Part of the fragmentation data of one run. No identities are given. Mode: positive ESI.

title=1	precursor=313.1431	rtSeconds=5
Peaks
Masse 59.063, Int. 2
Masse 91.054, Int. 69
Masse 149.022, Int. 100
Masse 205.084, Int. 37
Masse 212.082, Int. 3
Masse 239.070, Int. 6
Masse 296.195, Int. 2
Masse 313.142, Int. 58

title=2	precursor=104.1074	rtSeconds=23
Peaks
Masse 56.052, Int. 1
Masse 58.065, Int. 16
Masse 59.075, Int. 1
Masse 60.081, Int. 27
Masse 104.105, Int. 100

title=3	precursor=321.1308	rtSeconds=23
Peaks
Masse 112.896, Int. 28
Masse 114.893, Int. 13
Masse 138.938, Int. 8
Masse 140.937, Int. 4
Masse 186.829, Int. 3
Masse 188.825, Int. 3
Masse 220.941, Int. 5
Masse 222.941, Int. 2
Masse 222.991, Int. 2
Masse 238.913, Int. 2
Masse 244.786, Int. 5
Masse 246.783, Int. 15
Masse 262.759, Int. 2
Masse 321.130, Int. 100

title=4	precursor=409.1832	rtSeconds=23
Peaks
Masse 112.895, Int. 9
Masse 114.892, Int. 15
Masse 136.939, Int. 6
Masse 138.938, Int. 1
Masse 210.871, Int. 2
Masse 212.870, Int. 9
Masse 212.970, Int. 3
Masse 234.915, Int. 3
Masse 236.911, Int. 1
Masse 268.830, Int. 1
Masse 308.850, Int. 4
Masse 310.847, Int. 34
Masse 310.948, Int. 2
Masse 409.183, Int. 100

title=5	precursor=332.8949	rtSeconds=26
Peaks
Masse 136.940, Int. 100
Masse 234.917, Int. 78
Masse 332.894, Int. 33

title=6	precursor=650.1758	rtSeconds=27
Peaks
Masse 240.006, Int. 5
Masse 295.012, Int. 9
Masse 389.101, Int. 2
Masse 394.236, Int. 21
Masse 425.139, Int. 4
Masse 426.139, Int. 3
Masse 552.197, Int. 100
Masse 563.326, Int. 2
Masse 590.151, Int. 89
Masse 650.172, Int. 23

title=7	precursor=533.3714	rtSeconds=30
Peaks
Masse 278.148, Int. 1
Masse 317.107, Int. 1
Masse 394.191, Int. 1
Masse 435.176, Int. 1
Masse 495.414, Int. 30
Masse 497.420, Int. 7
Masse 498.221, Int. 1
Masse 516.234, Int. 1
Masse 531.663, Int. 1
Masse 533.370, Int. 100

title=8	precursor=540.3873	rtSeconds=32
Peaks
Masse 70.067, Int. 1
Masse 126.099, Int. 1
Masse 143.117, Int. 11
Masse 179.069, Int. 1
Masse 285.227, Int. 38
Masse 311.206, Int. 6
Masse 427.336, Int. 4
Masse 442.138, Int. 1
Masse 453.314, Int. 19
Masse 505.161, Int. 1
Masse 522.153, Int. 1
Masse 540.385, Int. 100

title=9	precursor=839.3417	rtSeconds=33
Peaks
Masse 425.135, Int. 34
Masse 453.166, Int. 100
Masse 839.339, Int. 16

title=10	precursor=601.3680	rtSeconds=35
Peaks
Masse 340.229, Int. 6
Masse 368.220, Int. 6
Masse 372.254, Int. 7
Masse 400.247, Int. 22
Masse 428.243, Int. 11
Masse 432.271, Int. 13
Masse 442.260, Int. 4
Masse 460.270, Int. 41
Masse 464.302, Int. 6
Masse 474.279, Int. 3
Masse 492.294, Int. 12
Masse 524.316, Int. 22
Masse 552.314, Int. 54
Masse 601.369, Int. 100

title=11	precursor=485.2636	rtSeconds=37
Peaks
Masse 71.062, Int. 29
Masse 101.061, Int. 2
Masse 102.127, Int. 4
Masse 283.176, Int. 2
Masse 284.177, Int. 2
Masse 408.240, Int. 3
Masse 425.122, Int. 2
Masse 436.228, Int. 2
Masse 467.228, Int. 1
Masse 468.319, Int. 6
Masse 468.337, Int. 2
Masse 468.352, Int. 3
Masse 476.840, Int. 2
Masse 485.264, Int. 100

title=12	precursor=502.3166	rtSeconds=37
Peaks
Masse 88.076, Int. 1
Masse 88.113, Int. 58
Masse 273.201, Int. 2
Masse 301.199, Int. 5
Masse 333.226, Int. 3
Masse 360.222, Int. 3
Masse 361.219, Int. 11
Masse 365.254, Int. 4
Masse 393.247, Int. 4
Masse 415.210, Int. 2
Masse 425.275, Int. 5
Masse 453.269, Int. 17
Masse 485.294, Int. 2
Masse 502.317, Int. 100

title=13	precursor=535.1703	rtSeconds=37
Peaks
Masse 437.193, Int. 5
Masse 453.168, Int. 100
Masse 535.166, Int. 15

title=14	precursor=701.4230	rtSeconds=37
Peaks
Masse 440.275, Int. 2
Masse 453.170, Int. 4
Masse 468.277, Int. 6
Masse 472.303, Int. 3
Masse 496.272, Int. 2
Masse 500.301, Int. 13
Masse 528.296, Int. 11
Masse 532.323, Int. 6
Masse 542.312, Int. 3
Masse 560.323, Int. 25
Masse 592.344, Int. 7
Masse 624.373, Int. 12
Masse 652.368, Int. 30
Masse 701.421, Int. 100

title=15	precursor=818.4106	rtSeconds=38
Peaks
Masse 119.086, Int. 8
Masse 281.139, Int. 5
Masse 387.181, Int. 27
Masse 404.204, Int. 19
Masse 415.211, Int. 100
Masse 432.239, Int. 60
Masse 453.170, Int. 2
Masse 818.410, Int. 43

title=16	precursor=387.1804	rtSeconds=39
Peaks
Masse 105.071, Int. 73
Masse 119.047, Int. 5
Masse 121.064, Int. 11
Masse 175.015, Int. 32
Masse 227.045, Int. 3
Masse 231.076, Int. 6
Masse 248.212, Int. 13
Masse 267.121, Int. 7
Masse 275.069, Int. 11
Masse 281.100, Int. 3
Masse 328.191, Int. 3
Masse 331.130, Int. 100
Masse 342.264, Int. 4
Masse 369.173, Int. 3

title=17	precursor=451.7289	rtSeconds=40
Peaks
Masse 163.129, Int. 70
Masse 329.131, Int. 100

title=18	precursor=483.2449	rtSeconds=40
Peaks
Masse 69.046, Int. 19
Masse 119.086, Int. 8
Masse 281.138, Int. 3
Masse 314.223, Int. 3
Masse 342.222, Int. 3
Masse 346.258, Int. 4
Masse 373.245, Int. 4
Masse 374.249, Int. 8
Masse 405.282, Int. 3
Masse 406.281, Int. 11
Masse 415.212, Int. 21
Masse 434.273, Int. 12
Masse 466.185, Int. 5
Masse 483.247, Int. 100

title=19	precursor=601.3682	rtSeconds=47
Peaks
Masse 301.287, Int. 7
Masse 340.225, Int. 4
Masse 368.224, Int. 4
Masse 372.255, Int. 6
Masse 400.248, Int. 16
Masse 428.244, Int. 8
Masse 432.276, Int. 9
Masse 442.258, Int. 3
Masse 460.269, Int. 30
Masse 464.302, Int. 5
Masse 492.298, Int. 10
Masse 524.322, Int. 13
Masse 552.316, Int. 43
Masse 601.371, Int. 100

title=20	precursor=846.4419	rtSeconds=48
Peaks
Masse 119.085, Int. 8
Masse 135.080, Int. 2
Masse 281.138, Int. 6
Masse 415.211, Int. 100
Masse 432.238, Int. 30
Masse 846.442, Int. 21

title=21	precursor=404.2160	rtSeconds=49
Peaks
Masse 175.015, Int. 14
Masse 231.074, Int. 3
Masse 275.069, Int. 5
Masse 331.130, Int. 56
Masse 355.211, Int. 5
Masse 387.193, Int. 100
Masse 404.222, Int. 11

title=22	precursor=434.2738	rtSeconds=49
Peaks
Masse 119.086, Int. 25
Masse 120.088, Int. 16
Masse 135.080, Int. 10
Masse 136.083, Int. 6
Masse 205.159, Int. 11
Masse 233.153, Int. 22
Masse 265.180, Int. 11
Masse 283.143, Int. 7
Masse 293.174, Int. 30
Masse 297.205, Int. 7
Masse 325.202, Int. 10
Masse 357.228, Int. 14
Masse 385.222, Int. 54
Masse 417.218, Int. 100

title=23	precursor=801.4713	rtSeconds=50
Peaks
Masse 416.216, Int. 2
Masse 540.334, Int. 3
Masse 568.326, Int. 6
Masse 572.358, Int. 2
Masse 596.323, Int. 2
Masse 600.352, Int. 9
Masse 628.345, Int. 10
Masse 632.380, Int. 5
Masse 642.369, Int. 3
Masse 660.374, Int. 17
Masse 692.395, Int. 6
Masse 724.428, Int. 9
Masse 752.419, Int. 19
Masse 801.477, Int. 100

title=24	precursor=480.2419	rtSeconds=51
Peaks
Masse 105.034, Int. 12
Masse 135.081, Int. 4
Masse 173.095, Int. 14
Masse 179.070, Int. 58
Masse 191.105, Int. 32
Masse 209.119, Int. 3
Masse 295.133, Int. 4
Masse 305.155, Int. 3
Masse 313.144, Int. 39
Masse 323.165, Int. 4
Masse 341.175, Int. 5
Masse 445.202, Int. 7
Masse 463.214, Int. 4
Masse 480.237, Int. 100

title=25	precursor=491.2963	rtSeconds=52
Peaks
Masse 59.062, Int. 2
Masse 133.065, Int. 1
Masse 255.218, Int. 1
Masse 340.183, Int. 1
Masse 369.130, Int. 1
Masse 456.249, Int. 1
Masse 474.279, Int. 1
Masse 489.679, Int. 1
Masse 491.298, Int. 100

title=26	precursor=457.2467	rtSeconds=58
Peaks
Masse 57.071, Int. 2
Masse 59.063, Int. 14
Masse 71.087, Int. 3
Masse 113.130, Int. 2
Masse 119.085, Int. 2
Masse 161.133, Int. 5
Masse 180.981, Int. 19
Masse 198.990, Int. 17
Masse 255.220, Int. 7
Masse 311.118, Int. 14
Masse 356.281, Int. 3
Masse 423.242, Int. 29
Masse 440.263, Int. 86
Masse 457.249, Int. 100

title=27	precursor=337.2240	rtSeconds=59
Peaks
Masse 59.062, Int. 100
Masse 119.082, Int. 3
Masse 123.079, Int. 3
Masse 133.065, Int. 12
Masse 159.120, Int. 3
Masse 187.114, Int. 4
Masse 221.108, Int. 4
Masse 240.154, Int. 3
Masse 254.151, Int. 13
Masse 256.138, Int. 3
Masse 279.095, Int. 7
Masse 320.191, Int. 6
Masse 320.222, Int. 9
Masse 320.293, Int. 3

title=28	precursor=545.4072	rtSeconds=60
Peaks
Masse 509.431, Int. 100
Masse 545.408, Int. 29

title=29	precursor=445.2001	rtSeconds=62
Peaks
Masse 59.062, Int. 23
Masse 202.962, Int. 100
Masse 220.971, Int. 87
Masse 235.131, Int. 13
Masse 315.085, Int. 26
Masse 333.100, Int. 96
Masse 396.243, Int. 18
Masse 400.203, Int. 9
Masse 427.318, Int. 5
Masse 428.193, Int. 5
Masse 428.222, Int. 13
Masse 436.832, Int. 8

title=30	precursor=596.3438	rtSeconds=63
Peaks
Masse 317.115, Int. 8
Masse 318.119, Int. 9
Masse 335.203, Int. 8
Masse 363.196, Int. 6
Masse 367.226, Int. 5
Masse 395.224, Int. 15
Masse 423.222, Int. 10
Masse 427.250, Int. 11
Masse 455.243, Int. 29
Masse 487.275, Int. 8
Masse 519.297, Int. 12
Masse 547.290, Int. 61
Masse 579.311, Int. 5
Masse 596.343, Int. 100

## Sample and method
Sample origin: Homo sapiens
Method: positive mode QTOF lipidomics
Genotype: non-targeting shRNA control
Time: 24 h
Medium: delipidated serum DMEM
Treatment: oleic acid 200 uM
Strain: HuH-7 Lok
Material: cultured hepatoma cells
Study: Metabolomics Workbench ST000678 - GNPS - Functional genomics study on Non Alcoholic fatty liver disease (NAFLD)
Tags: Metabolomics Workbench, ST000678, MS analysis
